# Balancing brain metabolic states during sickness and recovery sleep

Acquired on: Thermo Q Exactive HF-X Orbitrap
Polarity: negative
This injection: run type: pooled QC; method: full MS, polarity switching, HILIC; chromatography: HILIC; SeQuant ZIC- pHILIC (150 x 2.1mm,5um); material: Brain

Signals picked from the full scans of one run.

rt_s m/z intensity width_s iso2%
528 110.9851 1.1e7 4 -
531 110.9852 1.4e7 6 1
531 94.9805 1.4e7 8 -
531 78.9590 5.5e6 10 -
531 157.1232 4.7e6 8 -
532 145.0617 1.1e7 3 -
535 145.0618 9.2e7 3 -
535 152.5346 3.4e7 9 -
535 662.1027 8.4e6 9 4
535 161.0455 6.0e6 7 -
536 540.0540 2.0e7 10 4
536 146.0458 1.9e7 3 -
536 272.0889 1.2e7 10 -
538 128.0352 2.0e7 4 -
540 145.0619 3.2e8 7 1
540 146.0645 1.8e7 7 -
540 127.0512 1.3e7 9 -
542 146.0457 6.3e8 3 -
542 102.0560 5.3e7 4 -
542 94.9806 1.3e7 9 -
543 188.0564 2.5e7 8 1
544 146.0458 9.1e8 4 1
544 147.0490 5.2e7 3 1
545 128.0353 7.2e7 9 -
545 341.1088 2.1e7 10 2
545 488.1622 1.0e7 8 4
547 146.0457 9.3e8 11 1
547 102.0560 6.5e7 6 1
547 147.0490 5.5e7 7 1
547 152.0595 7.1e6 9 -
548 157.1233 4.9e6 19 -
549 80.9747 1.7e7 3 -
549 228.0279 9.4e6 4 -
550 128.0353 5.3e7 6 -
550 423.0910 1.3e7 6 3
551 244.0590 5.7e6 4 -
552 175.0441 1.6e7 4 -
552 78.9590 1.6e7 6 -
553 94.9805 1.3e7 7 -
553 162.9566 1.3e7 8 -
554 80.9746 7.9e7 7 -
554 182.0586 9.3e6 9 -
554 244.0590 8.7e6 7 -
554 96.9695 4.8e6 8 -
555 174.0406 1.2e9 4 -
555 214.0485 3.5e7 4 -
558 115.0035 7.4e6 6 -
558 156.0301 7.4e6 6 -
558 112.0403 6.4e6 6 -
558 104.0352 5.9e6 4 -
558 174.0207 4.6e6 7 -
559 132.0301 1.1e8 7 1
559 130.0508 7.2e7 7 1
559 178.0539 1.9e7 7 -
559 114.0195 9.9e6 6 -
560 174.0406 1.8e9 8 -
560 132.0301 1.4e8 7 1
560 130.0508 7.3e7 9 1
560 214.0485 5.7e7 7 1
560 178.0539 2.1e7 8 -
560 80.9746 1.9e7 8 -
560 175.0378 7.1e6 9 -
561 104.0352 8.2e6 7 -
561 156.0302 7.9e6 7 -
561 112.0403 7.9e6 8 -
561 349.0888 5.4e6 9 -
562 88.0403 2.8e7 11 -
562 174.0435 2.5e7 7 67
562 174.0460 1.1e7 9 5
563 174.0228 8.5e6 6 -
563 225.0993 5.1e6 9 -
565 94.9805 1.3e7 8 -
565 80.9746 5.7e6 17 -
567 174.9564 5.1e6 28 -
569 171.0065 5.2e7 6 1
570 343.0200 6.7e6 7 3
570 117.0192 5.2e6 3 -
571 94.9806 1.3e7 11 -
572 128.0352 1.3e7 13 -
574 323.0285 4.0e7 9 2
574 117.0192 3.5e7 6 1
574 157.1233 4.6e6 13 -
576 91.0220 5.7e6 16 -
576 229.0118 5.0e6 8 -
576 96.9695 4.6e6 6 -
577 117.0192 4.5e7 4 1
577 239.1149 6.3e6 4 -
577 147.0298 6.0e6 4 -
577 168.9907 5.2e6 4 -
579 117.0193 3.8e7 7 -
579 558.0646 1.7e7 9 4
580 239.1149 1.4e7 6 -
580 168.9907 7.9e6 7 -
581 96.9695 7.8e6 6 -
581 129.0193 5.3e6 6 -
583 147.0298 6.2e7 9 1
586 210.0285 7.2e6 7 1
590 426.0222 6.0e7 9 2
590 140.0117 1.2e7 3 -
590 91.0220 5.6e6 17 -
591 135.0298 5.3e6 12 -
591 147.0298 5.1e6 6 -
592 347.0397 2.0e7 9 2
594 140.0117 6.9e7 10 1
594 78.9589 9.4e6 7 -
594 281.0308 4.6e6 4 -
595 237.9886 7.2e6 3 3
596 78.9590 2.2e7 4 -
597 78.9590 3.6e7 3 -
600 96.9695 3.1e8 7 1
601 96.9695 3.1e8 10 1
601 78.9590 7.5e7 6 -
601 174.9566 1.1e7 11 -
603 194.9464 1.7e8 11 2
603 176.9359 6.3e7 10 2
603 292.9234 3.3e7 10 2
603 390.9003 5.8e6 10 -
604 179.0560 1.1e8 9 1
604 414.8459 1.2e7 12 4
604 512.8228 5.0e6 11 3
605 133.0141 3.0e7 3 -
608 115.0036 1.1e7 3 -
610 115.0036 2.0e7 6 1
610 259.0223 1.1e7 9 2
610 91.0220 5.5e6 13 -
614 133.0141 3.8e8 6 1
614 115.0036 2.1e7 8 -
614 94.9805 8.5e6 6 -
614 157.1233 4.5e6 25 -
615 445.0531 1.4e7 8 2
615 91.0220 5.8e6 5 -
617 128.0353 8.0e6 16 -
619 91.0220 5.7e6 15 -
621 174.9566 1.3e7 11 -
622 96.9695 3.2e7 14 -
622 135.0298 5.1e6 12 -
624 94.9806 7.8e6 6 -
627 565.0481 2.2e7 10 4
628 94.9806 8.3e6 10 -
630 96.9696 1.5e7 5 -
632 505.9884 1.5e7 9 3
633 96.9695 1.5e7 7 -
633 402.9948 1.1e7 8 3
634 362.0508 2.2e7 9 1
637 174.9566 1.6e7 11 -
642 259.0224 2.3e7 8 2
642 96.9695 1.2e7 8 -
643 94.9806 8.4e6 27 -
643 91.0220 5.9e6 24 -
644 174.9565 4.3e7 6 -
644 156.9460 1.4e7 9 -
644 285.0728 8.6e6 7 -
645 303.0833 2.0e7 7 1
645 86.9745 7.4e6 4 -
647 479.0473 1.0e7 6 -
647 151.0380 6.6e6 7 -
648 156.9460 2.8e8 3 -
649 174.9743 9.6e6 7 -
649 360.9496 8.0e6 8 -
650 86.9746 3.2e8 4 -
650 156.9422 4.6e6 8 -
651 174.9565 2.2e9 6 1
651 94.9903 9.7e7 4 1
651 158.9252 8.7e6 13 -
651 372.8899 5.3e6 16 -
652 156.9460 6.1e8 7 1
652 350.9206 5.2e8 14 3
652 86.9746 3.1e8 10 -
652 526.8847 8.4e7 14 4
652 175.9599 2.5e7 16 -
652 702.8496 7.8e6 20 -
652 95.9799 5.0e6 12 -
653 86.9747 3.2e8 4 -
653 78.9590 1.1e8 3 -
653 174.9600 1.3e7 13 -
653 174.9366 8.7e6 4 -
653 214.9366 7.0e6 25 13
653 87.7312 5.1e6 14 -
654 86.9747 2.8e8 6 -
654 174.9610 1.7e7 13 -
654 174.9764 8.2e6 16 -
654 174.9507 8.0e6 10 -
654 374.8786 5.2e6 22 -
654 186.9356 4.8e6 17 -
654 156.9498 4.8e6 12 -
654 174.9634 4.7e6 16 -
655 78.9590 1.0e8 9 -
658 91.0220 5.6e6 4 -
660 86.9747 1.6e8 3 -
660 94.9903 9.8e7 17 -
660 78.9590 5.9e7 8 -
662 91.0220 5.4e6 6 -
663 86.9747 1.4e8 7 -
665 96.9600 5.1e6 7 -
669 128.0352 6.1e6 10 -
671 86.9746 7.6e7 18 -
671 272.9241 4.5e7 13 5
671 78.9590 3.1e7 13 -
672 96.9600 1.5e7 9 -
672 194.9273 5.0e6 8 -
674 156.9460 1.6e8 4 -
674 86.9746 6.5e7 6 -
674 94.9806 6.7e6 26 -
676 94.9903 2.5e7 7 -
679 94.9903 1.8e7 6 -
680 78.9590 1.9e7 3 -
686 191.0197 9.5e7 11 2
686 78.9590 1.7e7 17 -
686 111.0087 4.8e6 6 -
688 94.9903 1.4e7 19 -
693 338.9886 1.2e7 9 2
695 94.9807 5.5e6 4 -
696 91.0220 5.3e6 39 -
698 128.0352 5.2e6 9 -
701 78.9590 1.2e7 22 -
706 94.9806 5.8e6 4 -
708 86.9747 2.4e7 4 -
708 191.0197 8.4e6 8 -
709 256.9023 4.8e6 20 -
710 86.9747 3.0e7 12 -
710 94.9903 1.0e7 19 -
716 94.9807 5.7e6 8 -
719 91.0220 5.4e6 18 -
720 128.0352 4.9e6 16 -
721 156.9460 8.8e7 15 -
721 86.9747 2.2e7 8 -
726 94.9903 7.5e6 10 -
727 128.0352 4.5e6 7 -
730 91.0220 4.5e6 3 -
731 78.9590 8.0e6 6 -
736 156.9460 7.6e7 12 -
736 86.9747 1.9e7 16 -
736 78.9590 7.8e6 8 -
736 94.9903 6.4e6 26 -
736 94.9806 5.9e6 25 -
736 91.0220 5.1e6 13 -
743 78.9590 7.6e6 9 -
756 174.9565 2.3e8 7 -
756 156.9460 6.9e7 7 -
760 174.9565 2.3e8 17 -
760 156.9460 6.6e7 7 -
760 78.9590 6.5e6 3 -
760 91.0220 5.2e6 17 -
762 94.9903 5.3e6 17 -
765 101.0607 4.6e6 10 -
768 156.9460 6.5e7 91 -
770 86.9746 1.3e7 8 -
773 94.9806 5.3e6 8 -
776 91.0220 4.6e6 4 -
779 174.9565 2.1e8 8 -
779 86.9746 1.4e7 11 -
786 78.9590 5.5e6 11 -
786 91.0220 4.7e6 17 -
804 78.9590 5.4e6 12 -
806 91.0220 4.7e6 6 -
811 91.0220 4.7e6 17 -
818 238.8916 4.7e7 4 -
819 174.9565 1.7e8 37 -
819 86.9747 9.7e6 9 -
822 238.8916 1.1e8 11 -
822 118.9421 7.7e6 10 -
822 590.8201 5.7e6 11 4
826 78.9590 4.9e6 10 -
827 86.9747 1.0e7 8 -
830 318.8578 3.5e7 10 2
830 158.9253 9.7e6 11 -
831 86.9746 1.0e7 10 -
838 86.9747 9.3e6 3 -
841 86.9746 9.1e6 6 -
846 86.9747 8.6e6 4 -
848 86.9746 9.0e6 11 -
855 91.0220 4.7e6 25 -
856 174.9566 1.6e8 13 -
862 86.9747 9.8e6 4 -
863 156.9461 4.9e7 8 -
866 86.9747 8.8e6 7 -
870 86.9747 9.3e6 22 -
875 156.9461 5.2e7 10 -
875 91.0220 4.8e6 10 -
883 174.9565 1.6e8 64 -
883 156.9460 4.9e7 32 -
886 91.0220 4.7e6 12 -
888 94.9806 4.9e6 14 -
902 94.9805 4.9e6 14 -
907 86.9746 9.0e6 6 -
909 91.0220 4.6e6 17 -
912 86.9746 7.8e6 5 -
920 86.9746 8.2e6 11 -
927 86.9746 7.5e6 8 -
938 156.9460 4.6e7 27 -
944 372.9025 5.1e6 9 2
944 91.0221 4.6e6 21 -
950 100.9856 1.2e7 7 -
952 162.9601 1.7e7 5 -
952 122.9676 8.0e6 5 -
953 100.9856 2.9e7 5 -
953 166.9574 6.3e6 5 -
954 144.9754 1.7e7 6 -
957 258.9130 5.9e6 21 -
959 140.9781 5.9e6 8 -
959 218.9206 4.6e6 13 -
960 162.9601 6.3e7 11 1
960 228.9318 4.4e7 12 1
960 122.9675 3.4e7 9 1
960 144.9754 2.5e7 9 1
960 166.9573 2.2e7 12 -
960 334.8962 1.8e7 11 2
960 294.9035 1.8e7 11 1
960 400.8679 1.8e7 12 2
960 268.9244 1.2e7 11 -
960 184.9679 1.1e7 12 -
960 347.8857 6.8e6 12 -
960 367.8820 6.6e6 12 -
960 440.8605 4.7e6 12 -
960 206.9499 4.6e6 12 -
961 188.9393 3.2e7 12 1
961 196.9386 2.0e7 26 -
961 96.9882 5.9e6 13 -
962 100.9855 4.5e7 9 -
962 122.9675 3.5e7 11 -
962 86.9747 7.1e6 19 -
963 91.0220 5.0e6 8 -
968 116.9595 1.2e7 4 -
968 244.9057 7.5e6 6 7
969 204.9132 1.3e7 7 7
970 174.9566 5.3e7 18 -
970 138.9414 1.1e7 10 7
970 182.9312 7.1e6 9 7
970 139.9755 6.5e6 5 -
970 260.8797 5.5e6 7 -
972 116.9594 4.2e7 5 -
972 220.8871 1.4e7 10 14
972 276.8535 5.4e6 6 22
975 116.9595 6.1e7 8 8
975 198.9052 1.7e7 7 14
975 154.9154 1.2e7 7 16
975 260.9055 4.7e6 7 15
975 91.0220 4.6e6 9 -
977 160.9493 5.3e7 16 8
977 236.8611 3.6e7 11 22
977 212.9125 1.6e7 25 8
977 95.9856 7.0e6 14 7
977 336.8174 4.9e6 12 -
978 139.9755 1.3e7 8 -
978 72.9697 9.7e6 6 -
978 292.8276 8.3e6 8 29
978 374.7732 6.0e6 11 34
979 116.9595 5.9e7 7 8
981 86.9746 7.0e6 14 -
982 91.0220 4.8e6 14 -
987 94.9806 5.1e6 14 -
989 86.9747 6.2e6 8 -
995 174.9565 1.1e8 14 -
995 91.0220 4.7e6 6 -
998 94.9805 4.7e6 15 -
999 156.9460 3.1e7 12 -
1006 174.9565 1.2e8 19 -
1006 156.9460 3.5e7 10 -
1011 86.9746 6.9e6 17 -
1021 174.9565 1.2e8 7 -
1025 86.9746 7.1e6 8 -
1028 156.9460 3.5e7 9 -
1030 174.9565 1.2e8 9 1
1031 91.0220 5.4e6 17 -
1033 350.9205 3.6e7 145 -
1034 86.9747 6.3e6 6 -
1039 86.9746 6.7e6 17 -
1040 91.0220 5.2e6 7 -
1048 91.0220 5.0e6 7 -
1062 91.0220 5.3e6 15 -
1066 86.9746 7.5e6 20 -
1067 174.9565 1.2e8 11 -
1080 156.9460 3.5e7 8 -
1084 86.9746 6.4e6 7 -
1085 91.0220 5.3e6 8 -
1090 86.9746 7.0e6 12 -
1097 156.9460 3.4e7 24 -
1098 526.8847 7.1e6 133 -
1106 174.9565 1.1e8 10 -
1113 174.9566 1.1e8 7 -
1115 156.9460 3.5e7 11 -
1119 91.0220 5.6e6 15 -
1125 174.9565 1.1e8 24 -
1126 86.9746 6.4e6 7 -
1126 91.0220 5.6e6 5 -
1132 86.9747 6.5e6 9 -
1138 91.0220 5.7e6 6 -
1141 91.0220 5.6e6 14 -
1150 94.9806 5.1e6 20 -
1162 219.1754 1.1e7 11 1
1162 94.9806 6.9e6 13 -
1162 91.0220 5.5e6 13 -
1164 94.9806 7.0e6 5 -
1165 91.0220 5.7e6 16 -
1167 94.9806 7.3e6 6 -
1172 94.9806 7.9e6 12 -
1178 94.9806 7.9e6 6 -
1179 157.1233 4.5e6 6 -
1181 91.0220 5.1e6 7 -
1182 94.9806 7.9e6 9 -
